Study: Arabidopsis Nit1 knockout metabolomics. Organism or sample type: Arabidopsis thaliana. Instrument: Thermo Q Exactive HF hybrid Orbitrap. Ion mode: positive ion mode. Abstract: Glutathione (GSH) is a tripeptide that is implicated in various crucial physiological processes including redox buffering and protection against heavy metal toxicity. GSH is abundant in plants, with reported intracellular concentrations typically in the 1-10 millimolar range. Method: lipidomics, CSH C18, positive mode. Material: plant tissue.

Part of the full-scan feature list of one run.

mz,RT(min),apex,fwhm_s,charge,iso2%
552.4322,6.14,5.3e5,4,-,-
997.6708,6.15,3.8e5,7,-,-
898.5521,6.16,3.7e6,7,-,-
893.6775,6.16,1.5e6,6,-,-
893.0578,6.16,4.9e5,3,-,-
224.1396,6.16,3.7e5,5,-,-
928.1354,6.17,4.7e5,6,-,-
937.5296,6.17,4.6e5,4,-,-
615.2467,6.17,4.6e5,2,1,-
223.3889,6.19,3.7e6,7,2,-
980.6480,6.19,3.3e6,7,1,50
223.6394,6.19,2.6e6,7,-,-
886.2663,6.19,5.7e5,3,-,-
223.1303,6.19,5.6e5,5,-,-
900.9141,6.19,5.3e5,3,1,-
953.6028,6.19,5.2e5,5,-,-
878.5218,6.19,5.0e5,7,-,-
886.2187,6.19,3.9e5,3,-,-
994.6657,6.20,1.8e6,7,1,44
1008.6829,6.20,8.7e5,6,1,45
834.5317,6.20,7.6e5,5,1,-
899.5556,6.20,6.1e5,5,-,-
894.0306,6.21,5.5e5,7,-,-
522.5982,6.21,2.0e6,4,1,-
838.6580,6.21,1.5e6,4,1,-
720.5540,6.21,1.4e6,6,1,-
568.4280,6.21,8.8e5,4,1,-
751.5515,6.21,6.9e5,4,-,-
1088.7066,6.21,4.2e5,7,1,108
764.5310,6.21,4.0e5,2,-,-
938.7077,6.22,4.9e5,2,-,-
684.2043,6.22,4.2e5,2,-,-
796.6087,6.22,4.1e5,3,-,-
879.5224,6.22,4.0e5,6,-,-
908.2370,6.22,3.9e5,3,-,-
912.6921,6.23,3.7e5,2,-,-
844.6083,6.24,2.0e6,3,1,-
870.6227,6.24,1.1e6,4,1,-
159.0113,6.24,8.2e5,19,-,-
938.5412,6.24,6.5e5,4,-,-
